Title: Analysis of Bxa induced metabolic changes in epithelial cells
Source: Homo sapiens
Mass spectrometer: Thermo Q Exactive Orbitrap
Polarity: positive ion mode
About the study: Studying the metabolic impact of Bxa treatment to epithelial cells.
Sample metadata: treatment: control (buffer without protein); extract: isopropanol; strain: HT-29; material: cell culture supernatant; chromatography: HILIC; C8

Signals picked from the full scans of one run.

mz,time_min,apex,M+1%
152.118,11.47,2.4e4,-
220.935,11.47,3.9e4,-
203.081,11.49,1.2e5,-
74.096,11.49,8.6e4,5
203.081,11.55,1.2e5,-
203.081,11.58,1.3e5,-
74.096,11.58,8.2e4,-
158.027,11.59,1.6e5,-
226.952,11.59,2.3e4,-
86.096,11.60,5.7e4,-
162.076,11.61,7.5e4,-
357.250,11.62,3.2e4,21
179.128,11.63,3.6e4,-
163.133,11.64,1.7e5,-
203.081,11.64,1.3e5,-
125.986,11.65,2.1e5,-
203.081,11.70,1.3e5,-
125.986,11.71,2.1e5,-
86.096,11.72,6.0e4,-
74.096,11.75,8.7e4,-
170.081,11.78,1.2e5,-
125.986,11.81,2.1e5,-
158.027,11.82,1.6e5,-
203.081,11.83,1.2e5,-
132.102,11.84,1.4e5,-
125.986,11.85,2.0e5,-
125.986,11.89,2.1e5,-
74.096,11.89,8.7e4,6
144.982,11.89,7.5e4,-
146.081,11.93,6.4e4,-
162.076,11.94,7.6e4,-
130.159,11.94,2.2e4,-
125.986,11.95,2.0e5,-
203.081,11.97,1.2e5,-
158.027,11.98,1.6e5,-
128.071,11.98,4.5e4,-
128.071,12.02,5.1e4,-
203.081,12.05,1.3e5,-
74.096,12.05,8.4e4,-
125.986,12.05,1.9e5,-
